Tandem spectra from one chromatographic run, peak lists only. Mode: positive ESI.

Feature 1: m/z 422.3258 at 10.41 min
310.216/1000
311.213/803
198.091/719
312.190/433
145.942/427
282.147/382
226.951/360
149.019/331
131.094/326
288.928/326
273.242/309
190.154/287
352.673/287
186.995/281
143.092/270
405.300/270
174.992/264
170.093/253
310.862/253
311.181/253
222.920/247
242.291/236

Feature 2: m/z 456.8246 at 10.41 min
413.266/1000
414.268/503
415.277/181
301.138/92
102.904/70
185.888/67
455.270/67
390.191/65
358.276/63
184.892/61
232.849/59
323.666/59
272.285/58
418.991/55
454.421/55
122.057/54
334.286/53
394.749/53
262.909/51
354.091/49
398.388/49
454.277/49

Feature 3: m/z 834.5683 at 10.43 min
413.268/1000
444.321/501
226.951/408
414.272/356
566.886/204
702.861/172
446.323/144
288.919/131
158.962/125
445.324/125
274.320/112
301.142/102
430.915/99
302.152/92
441.294/88
410.477/76
515.343/76
675.827/75
409.989/73
729.252/73
447.340/71
353.377/70

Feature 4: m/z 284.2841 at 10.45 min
226.783/1000
235.901/956
240.003/933
257.251/933
220.997/911
219.983/800
244.884/800
282.292/800

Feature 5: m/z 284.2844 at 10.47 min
266.287/1000
125.901/582
156.137/523
216.924/512
202.151/500
192.863/465
266.193/453
219.992/419
236.938/419

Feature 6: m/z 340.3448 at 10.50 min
270.309/1000
321.319/949
216.964/731
109.856/718
338.343/654
264.047/628
195.214/615
286.295/615
275.115/602
197.006/590
297.173/590
254.240/577
135.055/551
153.124/551
174.136/551
298.895/551
303.312/551
125.098/526
204.962/513
338.281/513
271.909/500
302.730/500

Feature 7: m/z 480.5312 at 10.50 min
413.265/1000
441.295/487
208.951/375
262.984/337
242.292/300
442.311/294
437.347/281
435.274/269
437.257/262
304.082/256
389.788/256
439.390/256
347.710/250
371.155/250
284.329/244
352.839/237
154.856/231
437.198/231
257.305/225
274.953/225
401.251/225
158.962/219

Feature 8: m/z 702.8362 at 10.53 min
226.952/1000
430.916/689
362.925/319
158.961/317
339.200/250
498.895/185
566.891/156
294.937/140
383.854/108
466.905/106
333.684/102
291.889/98
577.504/98
228.895/96
636.754/96
312.184/90
271.131/88
277.169/88
431.914/83
510.575/83
670.612/83
470.819/81

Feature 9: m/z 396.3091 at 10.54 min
158.964/1000
226.952/463
161.137/316
244.083/289
317.278/263
394.211/263
240.230/258
357.140/237
259.907/232
291.929/226
354.369/221
260.999/216
331.009/216
358.250/216
394.348/216
245.119/205
180.980/200
372.194/200
393.833/200
186.886/195
327.045/195
376.290/195

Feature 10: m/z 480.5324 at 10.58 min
442.287/1000
441.287/772
119.007/620
381.287/544
149.077/522
333.262/500
196.991/489
335.128/489
436.349/489
478.519/468
468.794/457
459.297/446
478.325/446
400.911/435
408.326/435
465.516/424
210.218/402
461.257/402
477.296/402
302.916/391
307.112/391
242.279/381

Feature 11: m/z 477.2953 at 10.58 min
475.325/1000
362.167/650
475.363/640
270.993/620
338.148/490
398.277/480
408.298/480
411.994/470
413.263/460
127.033/450
225.122/450
408.044/450
176.185/440
453.332/430
261.153/420
475.211/420
355.171/410
474.383/400
434.343/390
436.070/390
134.999/380
474.799/380

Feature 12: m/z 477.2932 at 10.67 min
475.326/1000
285.132/616
139.077/546
442.295/525
227.086/505
361.885/475
306.911/455
433.068/455
420.772/444
236.133/434
184.890/414
283.900/414
308.890/414
302.779/404
337.148/404
338.153/404
272.947/394
197.999/384
292.887/364
432.985/353
474.485/353

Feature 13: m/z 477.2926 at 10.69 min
337.150/1000
226.947/418
475.320/313
319.236/204
302.000/184
204.917/177
406.335/170
240.910/167
332.831/156
379.922/156
474.300/153
107.971/150
413.259/150
460.319/150
194.172/146
244.084/143
223.132/139
436.845/139
447.897/139
471.277/136
284.819/133
419.948/133

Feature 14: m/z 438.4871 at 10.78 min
214.252/1000
371.157/854
244.164/732
306.892/671
226.952/659
243.291/646
254.307/646
295.108/646
394.269/646
330.992/634
216.185/609
342.176/609
317.697/597
436.362/597
225.116/585
386.776/585
242.284/561
398.962/561
435.233/549
323.202/536
400.115/536
245.026/524

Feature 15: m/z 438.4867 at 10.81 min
214.250/1000
371.165/841
309.241/566
303.247/550
226.950/533
410.777/491
155.094/467
379.221/433
261.190/375
308.234/375
436.262/375
232.918/367
360.357/367
105.079/358
198.128/358
377.687/358
436.336/358
372.080/350
395.183/350
142.162/341
167.014/341
315.160/341

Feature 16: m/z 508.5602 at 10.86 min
471.789/1000
158.971/861
362.934/680
505.312/631
492.550/549
226.957/483
505.815/475
453.784/418
443.355/385
137.105/361
324.026/361
374.919/361
324.324/344
392.328/344
505.537/344
256.299/336
371.251/336
413.258/328
430.310/328
440.159/328
466.304/320
466.412/320

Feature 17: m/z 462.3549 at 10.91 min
226.951/1000
158.964/651
167.034/253
332.240/253
390.294/232
458.432/223
460.293/214
370.360/210
243.937/197
303.804/192
392.282/192
350.248/188
458.973/183
348.265/179
434.231/179
372.266/175
256.944/166
308.232/166
391.286/162
394.885/162
420.358/162
347.709/157

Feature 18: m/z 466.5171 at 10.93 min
463.382/1000
226.945/646
152.146/517
352.812/483
464.436/483
442.822/474
152.077/465
191.183/465
227.959/457
336.187/448
392.457/414
401.299/414
158.962/396
90.978/388
288.184/388
445.007/388
360.145/379
464.525/371
308.194/362
424.967/353
463.082/353
423.327/345

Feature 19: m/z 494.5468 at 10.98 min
226.952/1000
270.317/259
158.964/223
294.938/223
491.336/174
362.930/172
242.285/155
453.790/153
271.322/147
492.554/140
243.286/126
253.267/121
455.323/119
492.522/117
491.492/111
302.775/102
451.357/102
427.169/100
492.331/100
105.961/96
422.783/96
430.901/96

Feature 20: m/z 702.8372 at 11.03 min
430.914/1000
226.952/542
362.928/218
566.890/167
498.901/144
294.937/112
158.963/111
363.925/100
669.966/95
431.917/87
430.973/81
669.461/77
634.874/62
700.618/62
263.847/59
219.077/53
158.992/52
215.101/51
263.120/49
306.151/49
390.178/49
329.253/48

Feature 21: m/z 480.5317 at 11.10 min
472.505/1000
226.949/838
239.109/765
413.694/750
146.118/691
424.389/691
477.320/676
296.337/647
382.342/647
439.307/647
434.908/618
264.086/603
463.471/603
343.219/588
478.481/574
54.971/559
437.402/559
440.284/559
464.522/559
270.315/544
414.281/544
385.236/529

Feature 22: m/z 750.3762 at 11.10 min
709.377/1000
711.380/743
710.381/626
712.374/217
226.952/139
206.087/95
178.101/91
747.532/91
456.845/90
313.138/85
362.915/85
375.257/85
344.803/81
521.245/81
747.491/81
407.764/80
487.178/80
311.840/76
694.343/76
294.934/74
695.331/74
251.086/71

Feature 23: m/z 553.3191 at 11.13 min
497.279/1000
498.280/246
551.309/125
499.291/123
241.063/101
498.885/96
550.706/92
352.893/91
550.617/91
443.231/87
551.420/87
551.623/87
148.112/82
207.996/82
420.882/80
295.792/79
536.825/79
465.233/77
226.957/75
265.121/73
310.178/73
441.205/73

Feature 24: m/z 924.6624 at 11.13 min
394.346/1000
475.297/419
395.348/278
419.232/219
476.297/147
363.172/129
420.240/77
536.573/55
226.951/53
396.350/48
364.176/44
477.312/43

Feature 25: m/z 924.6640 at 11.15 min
394.345/1000
475.296/380
395.349/339
363.172/330
419.233/290
476.300/126
393.337/87
420.240/71
922.010/61
307.112/57
226.951/53
364.175/44
396.356/40

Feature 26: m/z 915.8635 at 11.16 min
394.346/1000
395.348/253
522.557/224
226.952/76
523.561/55
527.394/45
362.927/44
396.352/43

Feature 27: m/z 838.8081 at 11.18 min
394.346/1000
226.951/563
566.888/349
702.865/343
634.879/289
395.354/280
158.964/178
498.905/116
265.969/108
770.857/101
447.373/97
362.927/92
134.851/84
430.918/75
678.376/73
68.003/71
445.360/70
156.986/66
184.141/66
378.066/64
582.764/64
321.152/63

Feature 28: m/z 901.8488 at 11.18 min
394.348/1000
508.546/493
226.952/437
395.350/397
509.545/118
430.917/112
396.349/94
362.928/84
510.548/84
559.241/84
158.961/77
282.220/70
770.856/61
702.872/60
884.545/60
502.873/57
838.840/55
442.797/51
456.896/51
702.836/50
395.202/49
723.075/49

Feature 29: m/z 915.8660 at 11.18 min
394.346/1000
395.348/589
226.953/361
522.555/223
362.925/144
520.542/128
523.562/89
442.353/80
394.297/79
425.127/79
912.532/79
472.899/76
894.280/76
216.929/68
666.793/68
828.751/68
218.921/67
224.857/67
241.114/67
616.893/67
299.301/65
306.823/64

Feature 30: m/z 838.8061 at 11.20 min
394.405/1000
226.983/766
566.973/281
702.961/242
362.981/226
430.984/222
498.974/190
395.402/187
294.983/167
158.988/158
567.992/146
634.967/133
741.043/99
464.366/96
497.106/94
836.690/92
291.962/89
445.401/89
568.968/89
838.799/85
200.985/82
264.975/82

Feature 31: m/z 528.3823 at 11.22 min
415.393/1000
227.019/876
303.235/758
416.394/588
282.302/557
170.147/448
159.011/402
304.247/386
394.461/335
207.200/315
210.185/315
524.758/253
251.234/247
334.327/247
526.516/247
233.197/237
497.991/237
312.222/232
306.243/227
250.229/222
293.039/222
217.212/216

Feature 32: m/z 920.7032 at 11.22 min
527.553/1000
528.556/398
529.559/106
394.460/64

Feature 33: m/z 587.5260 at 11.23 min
549.539/1000
550.540/261
227.019/160
192.195/135
555.549/117
585.653/99
284.985/94
455.022/91
571.031/87
549.616/83
584.674/83
404.296/82
319.332/80
488.490/80
275.244/78
585.791/76
585.709/73
201.011/71
380.412/71
453.991/69
551.583/69
214.924/66

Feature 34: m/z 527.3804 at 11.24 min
524.755/1000
227.018/990
303.238/336
525.758/313
525.017/307
394.461/282
523.760/255
415.393/253
159.012/198
524.519/198
388.969/181
416.406/169
171.147/167
524.817/167
524.645/152
456.974/138
525.515/128
244.005/121
328.002/121
489.530/103
224.164/99
336.378/95

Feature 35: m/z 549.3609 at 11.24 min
546.556/1000
227.011/955
547.505/818
529.137/803
510.433/788
154.163/773
243.246/758
306.302/728
497.423/712
547.542/712
212.097/697
395.463/682
333.040/667
394.459/667
493.700/667
175.015/652
209.080/652
269.211/652
545.743/652
365.041/606
327.195/591
336.324/591

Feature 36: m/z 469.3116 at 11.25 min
466.671/1000
467.669/638
394.463/206
301.977/94
431.451/86
176.073/84
274.901/84
184.935/83
266.049/78
371.266/78
227.019/73
466.452/73
467.422/71
467.803/71
150.044/70
288.248/70
187.202/68
201.018/67
161.139/65
284.895/65
414.486/65
171.051/63

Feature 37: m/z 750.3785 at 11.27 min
709.484/1000
711.484/480
710.488/475
712.488/182
695.448/49
713.488/43
693.450/41

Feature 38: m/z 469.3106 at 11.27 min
467.168/1000
394.412/788
467.358/659
399.235/600
423.299/553
256.246/518
466.495/506
429.369/494
429.922/494
466.393/482
394.461/471
402.830/459
467.546/459
357.855/447
294.280/435
431.467/435
450.522/435
228.259/424

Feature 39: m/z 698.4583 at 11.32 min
226.950/1000
566.886/699
362.924/342
696.635/188
158.966/160
430.914/152
498.897/152
162.027/124
269.151/124
401.935/122
654.444/109
294.939/107
415.954/105
498.826/105
230.928/100
667.875/100
312.300/98
227.951/96
646.775/96
305.163/94
345.167/94
566.942/94

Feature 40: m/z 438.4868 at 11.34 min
179.981/1000
420.347/980
233.115/900
367.345/880
294.216/860
293.139/840
232.978/820
392.303/820
295.974/800
185.057/760
240.273/760
243.290/760
367.273/760
369.137/760
285.296/740
435.319/720
436.460/660
371.163/480

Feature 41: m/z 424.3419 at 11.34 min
312.232/1000
200.104/642
352.262/467
353.275/363
313.236/354
281.187/245
185.090/241
158.967/236
227.965/212
294.930/203
357.291/203
396.326/198
422.316/198
266.150/193
422.280/193
422.379/193
226.954/189
339.186/189
218.918/184
422.248/179
343.318/174
421.241/174

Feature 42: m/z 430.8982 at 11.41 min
226.954/1000
158.964/391
227.953/112
158.867/89
294.946/89
252.878/78
318.877/66
359.220/66
228.959/64
232.912/64
100.929/61
165.092/61
184.889/61
149.098/60
429.323/60
363.944/58
158.827/55
303.223/54
357.408/54
365.135/49
428.397/49
429.377/48

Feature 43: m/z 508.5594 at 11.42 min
506.303/1000
505.330/986
226.954/971
289.785/857
157.061/785
256.301/729
306.887/729
424.402/729
244.856/700
168.181/686
469.335/686
428.982/657
506.385/657
460.345/643
174.962/629
301.085/629
330.862/629
362.927/629
258.124/600
376.049/600
444.210/600
239.017/586

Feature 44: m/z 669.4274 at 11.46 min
226.951/1000
362.926/832
430.915/619
598.371/324
431.914/249
667.454/246
294.940/195
634.872/193
263.107/183
363.931/178
498.900/173
597.355/171
315.962/161
599.374/161
309.234/154
465.153/144
566.899/144
283.270/141
530.546/141
223.124/139
626.513/139
463.279/134

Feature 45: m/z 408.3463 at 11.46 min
148.112/1000
134.095/970
336.271/799
226.944/368
337.271/279
284.920/269
174.938/265
380.924/245
133.082/235
158.970/235
207.117/235
338.336/235
406.227/226
270.981/220
390.319/220
296.207/216
110.103/211
265.751/211
267.096/211
253.159/206
93.034/201
149.117/196

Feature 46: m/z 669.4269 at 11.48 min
226.951/1000
362.924/698
158.961/552
430.911/389
597.363/235
667.555/207
90.974/202
666.488/196
566.892/182
498.894/179
630.355/179
598.351/174
363.929/165
431.918/160
205.105/157
294.936/151
315.141/148
666.562/148
655.512/146
666.383/146
209.123/143
200.952/140

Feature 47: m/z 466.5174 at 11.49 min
158.963/1000
320.235/648
462.203/637
311.238/602
242.289/568
230.980/534
464.323/523
352.798/511
241.150/500
283.201/489
310.245/489
226.951/477
227.951/477
309.250/477
423.367/477
427.250/443
270.315/420
275.207/420
448.393/409
165.067/398
322.154/398
430.903/398

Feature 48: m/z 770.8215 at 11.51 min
226.951/1000
566.888/510
430.913/500
498.898/498
634.874/243
362.928/236
702.863/184
158.964/172
417.006/137
567.888/128
473.070/118
135.119/111
183.034/101
444.371/101
147.115/95
325.035/94
161.094/92
228.956/92
362.689/90
148.087/85
162.999/85
238.099/85

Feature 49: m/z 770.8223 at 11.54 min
226.951/1000
498.899/468
430.914/361
158.964/314
566.888/253
362.924/241
634.878/201
702.862/197
431.919/141
397.311/134
363.924/129
499.902/124
768.639/103
412.328/101
275.170/99
500.903/96
443.354/94
233.114/82
705.525/82
398.309/80
428.324/80
263.139/79

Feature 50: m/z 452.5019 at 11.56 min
187.040/1000
449.359/472
413.268/388
411.272/286
180.991/281
259.025/253
371.181/247
107.050/242
362.930/242
188.047/230
205.048/230
450.363/214
184.981/202
373.809/202

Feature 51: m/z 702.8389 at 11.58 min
430.914/1000
226.952/700
498.898/360
158.965/279
362.931/208
698.993/110
699.490/99
432.917/94
294.938/76
566.892/76
699.996/73
363.931/68
431.928/62
634.877/59
700.495/57
263.133/49
430.652/45
430.033/44
172.135/43
196.986/43
567.022/43
669.968/41

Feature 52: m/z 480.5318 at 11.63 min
478.318/1000
226.945/778
478.435/765
478.495/741
212.269/630
256.268/630
352.961/618
478.401/605
306.264/568
478.792/556
431.245/543
405.326/531
441.331/531
459.079/531
347.063/518
366.299/518
396.900/518
442.305/518
478.530/518
438.338/506
477.813/506
348.295/494

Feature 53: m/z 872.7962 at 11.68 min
226.949/1000
702.857/312
430.910/245
362.926/229
566.885/195
736.840/177
804.893/121
316.049/107
468.143/103
363.926/101
634.863/101
498.900/97
714.917/97
849.886/97
654.701/93
309.145/91
632.199/91
805.591/89
868.555/89
512.409/87
313.045/85
404.946/85

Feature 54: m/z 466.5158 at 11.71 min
226.945/1000
464.259/743
431.130/671
222.219/657
265.975/643
321.079/643
328.346/643
380.169/643
463.401/643
236.007/614
234.898/600
270.317/600
323.201/586
362.929/586
397.217/586
464.518/586
463.326/557
242.239/529
400.314/529
330.991/514
461.398/514
158.965/486

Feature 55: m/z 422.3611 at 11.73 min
134.097/1000
162.130/697
352.259/658
350.289/605
216.928/592
146.971/579
420.427/579
158.961/553
243.936/553
285.083/553
157.095/513
160.973/474
250.159/474
293.127/474
217.113/460
323.201/460

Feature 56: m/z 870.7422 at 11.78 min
226.952/1000
362.925/322
158.965/198
498.897/168
867.581/152
430.916/136
566.889/121
634.874/105
227.949/103
243.956/93
867.670/91
434.975/82
567.904/80
419.300/78
702.875/77
709.614/77
870.737/77
239.091/75
263.120/75
694.369/74
783.542/72
805.482/72

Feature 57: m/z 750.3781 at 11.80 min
709.372/1000
711.374/522
710.382/436
712.376/306
226.949/227
158.967/128
695.347/101
713.278/98
713.383/98
746.858/92
747.511/90
529.398/85
430.915/82
685.441/77
301.208/76
227.958/71
362.926/70
506.582/67
653.312/67
589.077/66
220.103/63
280.158/63

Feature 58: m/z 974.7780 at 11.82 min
226.952/1000
430.913/285
362.926/237
566.882/213
242.920/183
498.898/171
158.963/159
770.848/153
838.836/149
906.829/147
447.814/98
309.120/94
534.502/94
294.983/90
434.889/90
500.859/90
702.859/90
194.044/88
564.210/88
703.853/88
796.785/88
970.625/86

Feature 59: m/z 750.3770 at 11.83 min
709.379/1000
710.381/885
712.377/622
711.378/532
226.948/285
746.850/204
685.427/172
713.405/158
446.894/140
693.333/140
747.846/132
474.938/119
315.949/117
706.971/107
178.097/97
437.408/95
566.335/95
299.131/93
190.050/91
388.867/91
703.789/91
320.863/89

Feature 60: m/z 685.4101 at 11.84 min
226.950/1000
430.910/720
362.926/652
665.471/637
681.635/561
158.965/546

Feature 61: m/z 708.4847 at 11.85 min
495.266/1000
664.446/609
551.328/607
663.454/595
439.205/253
608.392/209
226.952/191
496.271/180
440.202/140
552.343/138
430.902/135
607.391/129
497.354/127
318.120/124
610.045/115
494.924/111
665.463/111
705.501/102
706.531/102
117.100/100
183.097/93
474.373/93

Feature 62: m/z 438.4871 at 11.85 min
436.390/1000
371.162/737
310.306/445
304.263/427
228.275/418
405.665/409
164.919/400
304.989/373
396.422/373
135.085/355
359.729/355
149.025/345
369.068/345
397.330/336
254.186/318
301.172/300

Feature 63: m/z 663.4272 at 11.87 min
607.390/1000
495.263/921
362.928/667
226.950/433
440.207/365
430.917/298
158.963/287
388.857/275
294.938/266
498.900/254
551.332/199
661.430/196
254.289/193
661.471/184
633.720/161
111.043/155
264.934/152
607.457/152
371.251/149
355.994/146
147.126/143
552.325/143

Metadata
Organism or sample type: Cyanobacteria
MS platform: maXis
Preparation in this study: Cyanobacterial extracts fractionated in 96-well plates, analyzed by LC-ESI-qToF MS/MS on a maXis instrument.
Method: LC-ESI-qToF MS/MS, maXis
Dataset: Cyanobacteria
